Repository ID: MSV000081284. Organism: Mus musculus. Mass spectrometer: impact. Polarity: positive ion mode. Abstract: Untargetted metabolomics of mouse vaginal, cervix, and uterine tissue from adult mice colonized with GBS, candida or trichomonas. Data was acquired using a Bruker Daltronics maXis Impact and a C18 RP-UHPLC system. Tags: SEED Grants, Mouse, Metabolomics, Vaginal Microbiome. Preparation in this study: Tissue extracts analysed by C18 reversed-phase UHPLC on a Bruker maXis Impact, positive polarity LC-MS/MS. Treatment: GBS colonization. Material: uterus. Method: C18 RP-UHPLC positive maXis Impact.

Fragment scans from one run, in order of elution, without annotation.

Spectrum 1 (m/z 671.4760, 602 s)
671.4739; 100 | 283.2600; 75 | 311.2894; 73 | 668.6067; 37 | 284.2647; 25 | 312.2918; 23 | 669.6097; 18 | 333.1979; 10 | 669.4553; 10 | 649.0966; 6 | 668.4307; 6 | 648.7578; 5 | 669.9661; 5 | 312.2599; 3 | 649.4135; 3 | 297.2787; 3 | 309.2782; 3 | 226.9453; 3

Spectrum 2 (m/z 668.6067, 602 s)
283.2586; 100 | 311.2904; 75 | 668.6071; 31 | 309.2744; 28 | 284.2617; 18 | 666.5897; 14 | 312.2907; 14 | 226.9481; 7 | 310.2749; 5 | 333.1972; 4 | 648.7654; 3 | 649.0953; 3 | 297.2736; 3 | 282.2472; 3 | 158.9638; 3 | 311.2332; 2

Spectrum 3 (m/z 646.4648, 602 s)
646.4620; 100 | 333.1989; 22 | 643.7498; 12 | 644.4218; 10 | 643.4059; 8 | 644.0798; 8 | 313.2697; 8 | 389.2252; 7 | 284.2621; 7 | 283.2613; 5 | 390.2296; 5 | 644.4885; 4 | 507.3468; 4 | 285.2686; 4 | 644.7458; 4 | 643.5807; 3 | 335.2136; 3

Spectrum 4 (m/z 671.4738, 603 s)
671.4738; 100 | 311.2894; 69 | 283.2596; 61 | 668.6044; 29 | 669.6046; 18 | 312.2943; 17 | 284.2641; 15 | 669.9579; 14 | 669.4586; 13 | 333.1992; 8 | 389.2216; 6 | 668.4315; 5 | 313.2973; 4 | 649.0900; 4 | 297.2767; 2 | 649.4310; 2 | 667.9192; 2 | 668.1008; 2

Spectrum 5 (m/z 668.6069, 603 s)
283.2594; 100 | 311.2906; 71 | 309.2750; 36 | 668.6054; 35 | 284.2630; 24 | 312.2943; 17 | 666.5918; 16 | 333.1983; 7 | 226.9495; 6 | 310.2788; 4 | 389.2230; 3 | 281.2411; 3 | 285.2665; 2 | 649.1126; 2 | 313.3044; 2 | 311.1807; 2 | 649.0769; 2

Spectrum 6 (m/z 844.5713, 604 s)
844.5654; 100 | 184.0705; 23 | 663.4830; 9 | 842.5671; 7 | 780.5328; 6 | 789.4893; 6 | 781.5350; 5 | 787.4819; 4 | 841.5641; 4 | 146.9787; 4 | 665.5095; 3 | 819.8744; 3 | 226.9489; 3 | 721.4576; 3 | 679.4507; 3

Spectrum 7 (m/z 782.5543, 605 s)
184.0713; 100 | 146.9803; 43 | 780.5366; 20 | 782.5515; 18 | 597.4753; 14 | 721.4666; 14 | 723.4777; 12 | 599.4910; 11 | 575.4930; 8 | 577.5071; 7 | 86.0960; 6 | 724.4839; 6 | 722.4667; 6 | 598.4752; 5 | 600.4949; 4 | 185.0752; 4 | 164.9906; 3 | 576.4935; 3

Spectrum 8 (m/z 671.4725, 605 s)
671.4751; 100 | 311.2903; 72 | 283.2590; 70 | 668.6057; 30 | 669.4581; 25 | 312.2941; 20 | 669.6105; 18 | 284.2620; 17 | 668.4354; 14 | 333.1969; 12 | 669.9547; 12 | 668.1053; 10 | 389.2230; 9 | 668.7687; 5 | 285.2659; 4 | 129.9851; 3 | 669.1121; 2 | 390.2262; 2

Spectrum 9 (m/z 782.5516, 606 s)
184.0713; 100 | 146.9800; 47 | 782.5538; 26 | 780.5399; 25 | 721.4641; 15 | 597.4727; 15 | 723.4811; 14 | 599.4893; 11 | 577.5082; 8 | 575.4940; 8 | 722.4647; 6 | 86.0959; 6 | 598.4727; 6 | 185.0750; 5 | 600.4936; 5 | 724.4823; 5 | 576.5004; 4 | 164.9904; 3

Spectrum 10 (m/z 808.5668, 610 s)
146.9803; 100 | 808.5657; 75 | 184.0711; 46 | 749.4948; 44 | 625.5057; 39 | 806.5511; 30 | 747.4816; 23 | 623.4894; 21 | 750.5025; 21 | 603.5220; 19 | 626.5126; 16 | 86.0949; 13 | 748.4791; 11 | 601.5043; 10 | 624.4921; 7 | 164.9909; 7 | 604.5225; 6 | 751.5088; 5

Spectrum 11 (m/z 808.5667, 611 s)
146.9798; 100 | 808.5684; 99 | 184.0717; 57 | 806.5507; 46 | 625.5082; 39 | 749.4950; 36 | 750.4948; 28 | 747.4756; 26 | 623.4869; 25 | 603.5225; 23 | 626.5089; 18 | 624.4932; 17 | 748.4770; 14 | 601.5120; 11 | 164.9899; 10 | 604.5315; 9 | 86.0959; 9 | 751.5028; 5

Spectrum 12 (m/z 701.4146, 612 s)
701.4182; 100 | 226.9483; 11 | 699.5031; 11 | 184.0729; 10 | 697.7891; 8 | 631.4739; 5 | 698.4708; 4 | 698.1308; 4 | 682.7882; 3 | 158.9628; 2 | 698.5580; 2 | 699.7621; 2 | 698.7956; 2 | 632.4815; 2 | 699.8185; 2 | 417.2356; 2

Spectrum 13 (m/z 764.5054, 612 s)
184.0713; 100 | 623.4910; 91 | 624.4945; 51 | 761.5020; 19 | 185.0740; 14 | 761.1637; 10 | 761.5755; 9 | 760.8270; 9 | 625.5020; 8 | 164.0064; 8 | 761.8341; 8 | 354.2740; 7 | 762.4971; 6 | 627.5133; 5 | 313.2682; 5 | 385.2697; 4 | 109.0986; 4 | 186.0770; 4

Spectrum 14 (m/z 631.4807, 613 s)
631.4791; 100 | 629.4634; 28 | 226.9487; 18 | 319.2186; 7 | 629.4161; 6 | 158.9604; 6 | 375.2440; 5 | 629.0768; 5 | 628.7429; 5 | 320.2242; 4 | 313.2716; 4 | 90.9744; 3 | 376.2534; 3

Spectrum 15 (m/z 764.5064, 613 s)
623.4932; 100 | 184.0716; 99 | 624.4969; 47 | 625.5004; 16 | 761.4951; 12 | 761.1592; 10 | 164.0063; 10 | 354.2726; 9 | 761.5721; 9 | 760.8226; 9 | 185.0746; 8 | 313.2710; 8 | 239.2349; 5 | 761.8300; 5 | 186.0752; 5 | 762.4919; 4 | 603.5245; 4 | 95.0843; 4

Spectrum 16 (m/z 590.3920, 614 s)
590.3904; 100 | 587.5387; 82 | 588.5403; 29 | 184.8860; 6

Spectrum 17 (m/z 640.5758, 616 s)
283.2599; 100 | 311.2902; 31 | 255.2289; 30 | 640.5759; 29 | 284.2626; 19 | 638.7534; 14 | 312.2932; 6 | 256.2304; 5 | 285.2652; 2 | 283.1895; 1

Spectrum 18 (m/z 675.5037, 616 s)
675.5054; 100 | 673.4907; 6 | 335.2169; 6 | 391.2364; 3 | 158.9626; 3 | 336.2173; 3 | 653.4304; 3 | 672.4009; 2 | 184.0695; 2 | 90.9771; 2 | 226.9478; 2 | 265.9598; 2 | 341.2945; 2 | 653.7537; 2

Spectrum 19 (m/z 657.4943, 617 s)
657.4932; 100 | 283.2602; 85 | 655.4797; 74 | 297.2752; 71 | 654.5928; 49 | 311.2889; 43 | 269.2422; 30 | 655.5941; 26 | 654.1000; 21 | 298.2762; 15 | 654.4366; 15 | 319.2200; 14 | 653.7657; 12 | 255.2280; 11 | 312.2909; 10 | 284.2635; 9 | 270.2497; 8 | 375.2402; 7

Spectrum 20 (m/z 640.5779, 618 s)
283.2596; 100 | 255.2288; 33 | 640.5779; 32 | 311.2901; 30 | 284.2634; 23 | 638.7560; 20 | 312.2948; 6 | 256.2326; 5 | 285.2632; 2 | 265.9613; 1

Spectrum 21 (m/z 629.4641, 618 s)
629.4649; 100 | 317.2041; 7 | 373.2313; 4 | 283.2642; 3 | 626.5616; 2 | 284.2646; 2 | 558.4727; 2 | 311.2895; 2 | 318.2113; 1 | 313.2668; 1 | 627.5654; 1 | 370.3246; 1 | 255.2286; 1 | 374.2270; 1 | 226.9491; 1 | 559.4755; 1 | 157.1081; 1

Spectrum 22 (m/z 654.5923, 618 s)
283.2599; 100 | 297.2745; 86 | 654.5916; 67 | 269.2447; 63 | 311.2914; 62 | 284.2667; 26 | 319.2204; 20 | 298.2814; 16 | 226.9500; 13 | 312.2917; 12 | 255.2316; 9 | 270.2496; 7 | 339.2833; 5 | 375.2448; 5 | 297.2321; 4 | 397.2291; 4

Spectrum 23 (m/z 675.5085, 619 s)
675.5029; 100 | 673.4923; 34 | 335.2132; 9 | 226.9503; 8 | 391.2382; 6 | 129.9880; 6 | 672.4343; 6 | 673.1221; 5 | 653.4286; 5 | 653.7579; 5 | 158.9619; 4 | 671.9182; 4 | 265.9558; 4 | 336.2176; 4 | 184.0674; 4 | 672.7844; 3

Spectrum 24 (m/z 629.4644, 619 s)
629.4642; 100 | 317.2046; 15 | 373.2303; 8 | 558.4772; 5 | 318.2073; 3 | 374.2326; 3 | 313.2719; 3 | 283.2600; 2 | 559.4832; 2 | 226.9520; 2 | 370.3282; 2 | 626.5779; 2 | 158.9635; 1 | 627.5595; 1 | 319.2136; 1 | 90.9750; 1 | 311.2902; 1 | 312.2961; 1

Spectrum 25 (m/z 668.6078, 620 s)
283.2599; 100 | 311.2906; 84 | 668.6068; 40 | 309.2754; 20 | 312.2947; 20 | 284.2645; 19 | 666.5882; 11 | 226.9496; 10 | 158.9647; 6 | 281.2466; 3 | 310.2763; 3 | 666.5157; 3 | 313.2982; 2 | 559.4745; 2

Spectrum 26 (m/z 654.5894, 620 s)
283.2603; 100 | 654.5916; 76 | 297.2740; 69 | 311.2899; 61 | 269.2437; 44 | 284.2632; 21 | 298.2797; 17 | 312.2934; 13 | 317.2030; 12 | 319.2217; 9 | 270.2556; 6 | 373.2353; 5 | 652.5756; 5 | 255.2297; 5 | 226.9492; 4 | 299.2831; 4 | 320.2342; 4

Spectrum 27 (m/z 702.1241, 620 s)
702.1252; 100 | 699.4987; 55 | 226.9487; 54 | 698.9789; 39 | 700.5037; 27 | 698.4716; 24 | 184.0721; 21 | 158.9621; 19 | 699.9709; 11 | 294.9396; 9 | 415.2444; 8 | 90.9777; 7 | 362.9186; 7 | 699.3867; 6

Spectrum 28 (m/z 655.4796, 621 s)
655.4797; 100 | 283.2594; 31 | 297.2750; 22 | 311.2892; 16 | 269.2425; 13 | 317.2032; 9 | 284.2625; 7 | 653.4290; 7 | 653.7618; 6 | 373.2276; 6 | 312.2939; 4 | 298.2774; 4 | 319.2189; 3 | 255.2270; 2 | 270.2478; 1 | 374.2328; 1 | 226.9510; 1 | 299.2806; 1

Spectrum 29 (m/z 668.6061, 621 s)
311.2895; 100 | 283.2613; 98 | 668.6050; 42 | 312.2934; 27 | 284.2616; 20 | 309.2770; 17 | 666.5873; 12 | 226.9491; 9 | 310.2773; 6 | 158.9619; 6 | 285.2654; 3 | 313.2957; 3 | 311.2167; 3 | 665.4363; 2 | 281.2431; 2 | 90.9759; 2

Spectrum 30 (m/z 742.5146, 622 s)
283.2597; 100 | 742.5149; 88 | 340.3168; 48 | 311.2890; 41 | 255.2287; 40 | 603.5243; 27 | 312.2911; 19 | 284.2603; 17 | 368.3451; 14 | 380.3112; 12 | 605.5416; 9 | 717.1419; 9 | 618.5331; 9 | 599.4943; 9 | 716.7936; 8 | 265.9569; 7 | 604.5292; 6 | 740.4967; 6

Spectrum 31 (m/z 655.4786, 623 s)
655.4801; 100 | 283.2600; 32 | 297.2762; 25 | 317.2044; 19 | 311.2923; 18 | 269.2439; 13 | 373.2299; 8 | 312.2964; 5 | 653.4302; 5 | 284.2635; 5 | 298.2760; 4 | 270.2489; 4 | 318.2060; 3 | 255.2270; 3 | 339.2854; 2 | 374.2358; 2 | 653.7623; 2 | 285.2689; 1

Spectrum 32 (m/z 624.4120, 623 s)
622.0178; 100 | 539.9968; 11 | 624.4150; 8 | 558.0070; 5 | 477.9785; 4 | 393.9639; 2 | 475.9844; 2 | 455.9787; 2 | 541.0002; 2 | 413.9684; 2 | 283.2578; 1 | 226.9454; 1 | 415.9676; 1 | 317.2030; 1

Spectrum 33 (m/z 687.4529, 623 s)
687.4540; 100 | 226.9460; 12 | 685.4305; 11 | 309.2782; 10 | 684.4442; 7

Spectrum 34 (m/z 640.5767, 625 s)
283.2595; 100 | 640.5757; 37 | 311.2899; 35 | 255.2289; 32 | 284.2639; 18 | 312.2932; 10 | 638.7577; 7 | 256.2293; 4 | 285.2668; 2 | 638.4009; 2 | 638.9106; 2 | 638.6531; 1 | 313.2939; 1

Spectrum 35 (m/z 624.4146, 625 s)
622.0186; 100 | 539.9984; 10 | 624.4149; 6 | 477.9816; 4 | 558.0063; 4 | 475.9849; 2 | 393.9662; 2 | 455.9839; 2 | 283.2585; 2 | 541.0021; 1 | 226.9510; 1 | 413.9686; 1 | 331.9480; 1

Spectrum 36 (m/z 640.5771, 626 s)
283.2597; 100 | 311.2910; 32 | 640.5761; 31 | 255.2288; 29 | 284.2630; 21 | 312.2930; 8 | 256.2324; 6 | 638.9096; 3 | 638.7561; 3 | 638.6648; 3 | 226.9487; 2 | 265.9607; 2 | 638.4161; 2 | 283.1829; 1 | 257.2353; 1 | 285.2722; 1

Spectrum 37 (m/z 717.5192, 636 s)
717.5160; 100 | 335.2184; 17 | 461.2840; 14 | 715.5013; 10 | 226.9501; 8 | 158.9658; 5 | 336.2196; 4 | 383.3094; 4 | 692.4646; 4 | 629.4556; 4

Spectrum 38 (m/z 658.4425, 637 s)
658.4387; 100 | 283.2612; 47 | 655.5976; 36 | 655.4829; 22 | 311.2905; 20 | 269.2429; 19 | 297.2787; 18 | 298.2763; 14 | 656.4867; 14 | 270.2545; 14 | 284.2667; 13 | 226.9475; 12 | 656.5851; 10 | 319.2241; 10 | 216.9193; 7

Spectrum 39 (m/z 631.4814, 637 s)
631.4825; 100 | 226.9490; 68 | 629.0898; 58 | 628.7549; 48 | 629.4208; 34 | 158.9631; 31 | 629.3669; 28 | 319.2195; 18 | 629.7555; 16 | 629.5359; 10 | 629.3121; 5 | 362.9268; 4 | 628.3997; 4 | 629.0181; 4 | 375.2461; 4

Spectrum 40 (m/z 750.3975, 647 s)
709.3707; 100 | 711.3684; 52 | 710.3736; 46 | 712.3728; 18 | 713.3796; 3 | 226.9526; 3 | 90.9753; 2 | 747.4864; 2 | 361.2723; 2 | 693.3344; 2 | 216.9209; 2 | 311.2899; 2 | 621.4748; 2 | 695.3324; 2 | 606.5428; 1 | 148.9982; 1 | 283.2587; 1 | 386.2768; 1

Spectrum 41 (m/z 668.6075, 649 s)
283.2608; 100 | 311.2916; 93 | 668.6089; 41 | 284.2632; 21 | 312.2953; 20 | 226.9484; 6 | 309.2744; 6 | 666.6027; 4 | 158.9627; 3 | 313.2950; 3 | 285.2707; 2 | 297.2764; 2 | 281.2457; 2 | 310.2718; 1 | 129.9871; 1 | 90.9763; 1

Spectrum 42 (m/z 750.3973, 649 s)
709.3694; 100 | 711.3717; 56 | 710.3705; 46 | 311.2909; 20 | 712.3741; 17 | 283.2593; 16 | 748.5616; 8 | 385.2691; 6 | 713.3701; 4 | 361.2678; 4 | 312.2938; 4 | 284.2545; 3 | 226.9521; 3 | 710.2895; 3 | 709.2099; 3 | 693.3368; 2 | 726.1425; 2 | 747.5637; 2

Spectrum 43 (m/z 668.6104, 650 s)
283.2611; 100 | 311.2915; 84 | 668.6096; 38 | 284.2651; 21 | 312.2948; 19 | 309.2769; 8 | 226.9496; 8 | 666.5938; 4 | 158.9619; 3 | 313.2947; 2 | 285.2689; 2 | 297.2740; 2 | 310.2788; 1 | 129.9870; 1 | 560.4893; 1 | 283.1959; 1 | 281.2449; 1

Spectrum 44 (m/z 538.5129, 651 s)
264.2664; 100 | 265.2684; 19 | 282.2755; 18 | 252.2672; 12 | 520.5010; 4 | 283.2786; 3 | 253.2693; 3 | 266.2725; 3 | 129.9861; 2 | 502.4966; 1 | 256.2622; 1 | 521.5060; 1 | 158.9643; 1 | 93.0681; 1 | 265.9610; 1

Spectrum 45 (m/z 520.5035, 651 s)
264.2659; 100 | 265.2689; 25 | 282.2778; 16 | 252.2684; 13 | 253.2682; 4 | 518.5527; 4

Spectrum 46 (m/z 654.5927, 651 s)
283.2597; 100 | 297.2771; 76 | 269.2462; 73 | 311.2906; 73 | 654.5941; 72 | 284.2637; 27 | 298.2816; 14 | 226.9504; 12 | 270.2515; 12 | 312.2948; 11 | 255.2326; 10 | 243.9406; 8 | 629.0794; 6 | 158.9606; 4 | 216.9195; 4 | 297.2118; 4

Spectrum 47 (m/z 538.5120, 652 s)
264.2665; 100 | 265.2693; 22 | 282.2769; 18 | 252.2654; 13 | 283.2791; 3 | 253.2675; 2 | 520.5007; 2 | 256.2630; 2 | 265.9581; 2 | 129.9868; 2 | 266.2728; 1

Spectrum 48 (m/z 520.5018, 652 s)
264.2671; 100 | 265.2695; 25 | 282.2759; 20 | 252.2672; 19 | 518.5624; 9 | 253.2707; 5

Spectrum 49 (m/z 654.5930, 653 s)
283.2597; 100 | 297.2751; 87 | 654.5930; 73 | 311.2914; 57 | 269.2455; 47 | 284.2628; 24 | 298.2806; 18 | 226.9489; 18 | 312.2933; 12 | 270.2485; 12 | 255.2301; 7 | 243.9332; 5 | 629.0989; 4 | 216.9203; 4 | 299.2749; 4

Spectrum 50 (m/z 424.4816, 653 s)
424.4803; 100 | 200.1992; 11

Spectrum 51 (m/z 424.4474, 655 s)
424.4481; 100 | 172.1682; 13 | 90.9756; 10

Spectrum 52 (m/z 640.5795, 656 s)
283.2607; 100 | 640.5797; 39 | 255.2306; 26 | 311.2921; 24 | 284.2650; 19 | 256.2334; 5 | 312.2951; 5 | 129.9878; 4 | 265.9608; 4 | 285.2649; 2 | 313.2897; 2 | 409.2637; 2

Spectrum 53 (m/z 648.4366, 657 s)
648.4334; 100 | 226.9465; 9 | 90.9763; 5 | 158.9662; 5 | 265.9608; 5 | 629.0880; 4

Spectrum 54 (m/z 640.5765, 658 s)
283.2602; 100 | 255.2295; 41 | 640.5800; 39 | 311.2918; 34 | 284.2646; 20 | 256.2343; 10 | 129.9872; 7 | 312.2936; 4 | 226.9482; 4 | 285.2639; 4 | 265.9570; 3 | 297.2788; 3 | 269.2432; 3

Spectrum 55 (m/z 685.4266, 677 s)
685.4276; 100 | 682.4590; 8 | 226.9501; 5 | 682.7957; 4 | 682.1309; 3 | 683.1290; 3 | 158.9647; 2 | 667.4440; 2 | 683.4169; 1 | 283.2614; 1

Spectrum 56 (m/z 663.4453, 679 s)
495.2606; 100 | 551.3224; 93 | 607.3853; 48 | 552.3260; 40 | 439.1993; 33 | 496.2653; 32 | 608.3875; 24 | 663.4491; 21 | 283.2616; 18 | 311.2914; 12 | 497.2691; 9 | 226.9496; 8 | 440.2021; 8 | 553.3245; 8 | 383.1391; 5 | 551.2496; 4 | 609.3967; 4 | 158.9640; 3

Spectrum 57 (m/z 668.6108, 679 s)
283.2620; 100 | 311.2924; 99 | 668.6080; 52 | 312.2983; 28 | 226.9507; 23 | 496.2632; 21 | 284.2627; 20 | 497.2729; 18 | 440.2023; 9 | 553.3234; 8 | 158.9638; 7 | 495.2610; 7 | 265.9597; 7 | 309.2786; 6 | 285.2622; 6 | 552.3245; 6 | 609.3824; 5 | 313.2878; 5

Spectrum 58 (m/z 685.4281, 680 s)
685.4283; 100

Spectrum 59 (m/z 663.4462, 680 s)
495.2621; 100 | 551.3233; 70 | 607.3854; 48 | 552.3284; 34 | 496.2653; 34 | 439.1996; 28 | 608.3915; 20 | 663.4477; 18 | 440.2009; 8 | 283.2606; 6 | 497.2636; 6 | 553.3256; 6 | 383.1405; 5 | 311.2920; 4 | 609.3867; 3 | 384.1400; 2 | 226.9509; 2 | 495.1696; 2

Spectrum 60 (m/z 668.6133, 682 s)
311.2932; 100 | 283.2621; 78 | 668.6109; 41 | 312.2948; 23 | 284.2646; 19 | 226.9509; 13 | 158.9657; 5 | 497.2650; 5 | 609.3903; 3 | 552.3168; 3 | 496.2643; 3 | 285.2670; 3 | 313.3010; 3 | 440.2082; 3 | 553.3265; 3 | 309.2788; 2

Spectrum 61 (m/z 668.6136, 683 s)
311.2921; 100 | 283.2630; 98 | 668.6112; 44 | 284.2663; 27 | 312.2957; 25 | 226.9488; 19 | 158.9650; 7 | 497.2689; 5 | 496.2640; 5 | 553.3264; 4 | 90.9762; 4 | 309.2756; 4 | 552.3303; 3 | 283.2205; 3 | 609.3903; 3 | 265.9635; 2 | 665.4394; 2 | 313.2950; 2

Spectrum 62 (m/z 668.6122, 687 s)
283.2619; 100 | 311.2933; 92 | 668.6123; 51 | 312.2967; 20 | 284.2642; 20 | 226.9498; 6 | 158.9648; 5 | 313.3013; 2 | 309.2788; 2 | 666.5961; 2 | 285.2682; 2 | 90.9770; 2 | 265.9622; 1 | 284.2141; 1

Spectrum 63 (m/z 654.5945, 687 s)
283.2615; 100 | 297.2771; 71 | 654.5957; 71 | 311.2929; 68 | 269.2462; 46 | 284.2654; 27 | 226.9505; 21 | 298.2813; 15 | 312.2938; 13 | 158.9633; 12 | 255.2294; 10 | 243.9403; 9 | 270.2501; 8 | 216.9270; 4 | 175.9537; 4 | 285.2678; 4

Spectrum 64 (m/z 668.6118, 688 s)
311.2927; 100 | 283.2620; 99 | 668.6136; 47 | 284.2662; 24 | 312.2959; 21 | 226.9521; 9 | 158.9638; 3 | 666.5976; 3 | 309.2809; 2 | 90.9762; 2 | 313.3016; 2 | 285.2637; 1

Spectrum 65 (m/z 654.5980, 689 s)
283.2628; 100 | 297.2784; 72 | 654.5975; 71 | 311.2937; 51 | 269.2459; 47 | 284.2633; 22 | 226.9523; 20 | 298.2805; 17 | 158.9641; 17 | 270.2520; 11 | 255.2341; 11 | 312.2998; 10 | 243.9419; 8 | 90.9738; 4

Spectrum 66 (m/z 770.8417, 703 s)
226.9512; 100 | 158.9640; 19 | 362.9244; 18 | 430.9139; 11 | 294.9367; 7 | 90.9747; 6 | 265.9613; 5 | 727.4879; 4 | 385.2751; 3 | 227.9556; 3

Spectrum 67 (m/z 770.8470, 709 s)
226.9513; 100 | 362.9243; 21 | 158.9648; 16 | 430.9158; 9 | 265.9620; 8 | 90.9761; 6 | 294.9385; 5 | 227.9543; 4 | 727.4590; 3 | 226.9115; 3 | 768.5483; 2 | 228.9556; 2 | 164.0117; 2 | 279.2699; 2

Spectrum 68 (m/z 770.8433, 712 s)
226.9520; 100 | 362.9241; 24 | 430.9128; 15 | 158.9645; 13 | 265.9673; 6 | 294.9388; 6 | 129.9877; 5 | 90.9754; 4 | 164.0080; 4 | 727.4636; 4 | 227.9541; 4 | 197.9750; 3 | 498.8993; 2 | 95.0872; 2 | 767.7755; 2

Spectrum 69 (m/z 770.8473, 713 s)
226.9520; 100 | 362.9273; 25 | 158.9638; 20 | 430.9105; 14 | 294.9382; 7 | 265.9614; 6 | 727.4639; 5 | 90.9761; 5 | 184.0754; 5 | 129.9888; 3 | 227.9554; 3 | 363.9256; 3 | 728.4782; 3 | 385.2675; 3 | 164.0050; 2

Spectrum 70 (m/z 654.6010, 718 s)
283.2637; 100 | 654.6003; 68 | 297.2787; 65 | 311.2957; 44 | 269.2486; 44 | 226.9510; 24 | 284.2672; 18 | 298.2825; 13 | 255.2349; 12 | 312.2982; 11 | 243.9395; 11 | 158.9652; 9 | 270.2544; 6 | 107.9672; 5 | 90.9764; 4 | 297.2160; 4

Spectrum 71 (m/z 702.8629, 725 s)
226.9517; 100 | 158.9650; 23 | 362.9241; 17 | 90.9767; 8 | 184.0761; 7 | 430.9131; 7 | 339.2879; 6 | 294.9370; 6

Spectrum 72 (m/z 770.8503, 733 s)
184.0748; 100 | 288.9244; 33 | 226.9507; 18 | 350.8954; 17 | 418.8755; 13 | 768.5786; 11 | 220.9365; 10 | 158.9635; 9 | 146.9857; 7 | 185.0751; 6 | 626.5247; 5 | 164.0069; 5
